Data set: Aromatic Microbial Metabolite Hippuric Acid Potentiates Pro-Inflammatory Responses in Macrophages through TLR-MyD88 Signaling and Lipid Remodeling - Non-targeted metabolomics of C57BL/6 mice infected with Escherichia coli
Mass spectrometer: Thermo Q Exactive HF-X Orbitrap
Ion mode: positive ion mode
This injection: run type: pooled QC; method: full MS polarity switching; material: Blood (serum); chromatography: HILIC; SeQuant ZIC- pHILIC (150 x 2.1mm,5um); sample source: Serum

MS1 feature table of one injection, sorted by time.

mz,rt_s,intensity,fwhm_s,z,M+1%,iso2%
104.0710,1241,5.2e6,8,-,-,-
171.1134,1244,2.5e6,21,-,-,-
151.0970,1245,5.3e6,10,-,-,-
88.0760,1245,3.2e6,12,-,-,-
135.1020,1246,5.1e6,12,-,-,-
172.1337,1246,2.2e6,8,-,-,-
135.1021,1248,4.9e6,5,-,-,-
151.0970,1251,6.3e6,7,-,-,-
130.1595,1251,2.1e6,74,-,-,-
304.3006,1251,3.2e5,43,-,-,-
104.0710,1253,5.0e6,9,-,-,-
104.0710,1255,4.8e6,9,-,-,-
114.0918,1258,4.6e6,44,-,-,-
88.0760,1258,3.2e6,9,-,-,-
194.0852,1259,1.7e6,13,-,-,-
88.0760,1262,3.1e6,5,-,-,-
151.0970,1264,5.8e6,14,-,-,-
104.0710,1266,5.4e6,12,-,-,-
88.0760,1268,3.3e6,8,-,-,-
135.1019,1269,5.0e6,7,-,-,-
114.0918,1269,4.5e6,12,-,-,-
194.0852,1269,1.8e6,6,-,-,-
171.1134,1271,3.0e6,19,-,-,-
104.0710,1273,5.2e6,8,-,-,-
151.0970,1274,6.4e6,7,-,-,-
135.1020,1274,5.3e6,7,-,-,-
168.1236,1274,4.1e6,51,-,-,-
152.1286,1276,1.8e6,67,-,-,-
168.1236,1277,4.4e6,12,-,-,-
114.0918,1278,4.7e6,10,-,-,-
88.0760,1283,3.7e6,13,-,-,-
104.0710,1284,5.5e6,10,-,-,-
171.1134,1284,3.1e6,13,-,-,-
104.1073,1289,1.6e6,51,-,-,-
135.1020,1291,5.2e6,12,-,-,-
141.1139,1291,2.6e6,28,-,-,-
168.1236,1292,4.3e6,12,-,-,-
228.2329,1292,2.9e5,45,-,-,-
194.0852,1296,1.9e6,15,-,-,-
141.1139,1297,2.7e6,6,-,-,-
